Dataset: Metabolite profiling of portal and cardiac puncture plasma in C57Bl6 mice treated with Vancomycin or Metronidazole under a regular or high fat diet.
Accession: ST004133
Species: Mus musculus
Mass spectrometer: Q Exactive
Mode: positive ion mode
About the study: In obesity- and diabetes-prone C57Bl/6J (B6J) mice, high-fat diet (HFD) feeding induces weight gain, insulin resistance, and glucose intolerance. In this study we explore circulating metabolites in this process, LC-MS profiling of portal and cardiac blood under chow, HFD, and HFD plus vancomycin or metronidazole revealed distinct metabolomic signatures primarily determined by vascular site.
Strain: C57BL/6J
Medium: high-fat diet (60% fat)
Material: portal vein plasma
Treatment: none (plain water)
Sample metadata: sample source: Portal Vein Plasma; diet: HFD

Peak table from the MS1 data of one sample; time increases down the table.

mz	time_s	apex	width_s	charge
86.096	464	1.7e6	3	-
666.252	464	1.1e6	3	1
363.897	465	5.8e5	3	-
279.936	465	6.1e5	3	-
347.923	465	3.8e5	3	-
719.334	465	2.3e5	3	-
263.963	465	2.3e5	3	-
365.895	465	1.8e5	1	-
345.887	465	1.8e5	2	-
728.227	465	1.8e5	2	-
584.306	465	1.2e6	3	1
650.278	465	3.8e5	4	1
207.205	465	2.3e5	7	-
179.981	465	2.2e5	3	-
734.238	465	1.8e5	2	-
223.971	465	1.2e6	3	-
261.926	465	5.7e5	3	-
645.270	465	2.5e5	2	-
329.913	465	1.9e5	2	-
225.969	465	1.8e5	2	-
180.002	466	1.6e6	3	-
130.049	466	1.5e6	2	-
245.952	466	3.9e5	3	-
102.054	466	1.5e6	3	1
130.086	466	2.2e5	2	-
712.254	466	1.6e5	3	-
207.997	466	5.5e5	3	-
585.292	466	2.7e5	3	-
548.355	466	2.6e5	2	-
84.044	466	2.5e5	3	-
566.317	466	1.7e6	4	1
644.268	466	7.5e5	4	-
121.068	466	5.1e5	4	-
628.294	466	5.1e5	2	1
158.921	466	2.3e5	4	-
548.309	467	1.4e6	3	1
164.028	467	2.8e5	3	-
118.064	467	2.2e5	2	-
532.278	467	1.9e5	3	-
504.342	467	1.9e5	2	-
399.244	467	1.8e5	2	-
144.981	467	1.6e5	3	-
282.118	467	2.6e5	3	-
612.319	467	1.7e5	3	-
532.335	468	3.3e5	3	1
580.276	468	1.7e5	3	-
103.130	468	1.7e5	3	-
150.112	468	6.2e5	3	1
202.118	468	2.9e5	3	-
130.086	468	5.2e5	3	-
626.278	468	4.1e5	3	1
610.304	468	2.6e5	4	1
376.205	468	1.9e5	3	-
181.961	469	5.6e5	4	-
246.168	469	1.1e6	4	1
86.096	469	1.1e6	5	-
560.289	469	7.8e5	2	1
602.279	469	6.9e5	7	1
521.381	469	2.6e5	4	-
128.070	469	1.7e5	2	-
165.987	470	7.1e5	5	-
510.389	470	5.5e5	4	1
88.039	470	5.3e5	4	-
508.337	470	5.3e5	4	1
537.294	470	4.5e5	5	1
150.013	470	4.4e5	5	-
500.348	470	2.3e5	4	-
130.082	470	2.0e5	5	-
478.326	470	4.6e5	3	-
391.281	470	2.2e5	3	-
318.189	470	1.8e5	3	-
124.333	470	1.7e5	3	-
777.980	470	2.9e5	2	-
423.272	470	2.4e5	2	-
270.579	470	2.1e5	2	-
124.082	471	8.3e5	4	-
465.283	471	6.1e5	5	2
502.327	471	2.5e5	4	-
766.482	471	2.5e5	1	-
479.331	471	2.1e5	2	-
124.999	471	1.8e5	2	-
778.481	471	2.1e5	2	-
540.363	472	9.0e5	4	1
586.305	472	7.3e5	7	1
599.435	472	2.1e5	3	-
765.980	472	2.7e5	5	-
116.106	472	2.5e5	4	-
479.326	472	1.8e5	1	-
245.148	472	2.3e5	2	-
120.101	473	1.5e6	2	1
508.373	473	9.8e5	4	1
90.976	474	5.1e5	5	-
120.101	474	1.5e6	2	-
102.127	475	2.7e6	3	-
482.321	475	1.4e6	5	1
532.277	476	1.4e6	3	1
202.118	476	1.1e6	7	1
520.278	476	4.4e5	3	1
516.303	476	1.2e6	3	1
562.323	476	3.2e5	5	-
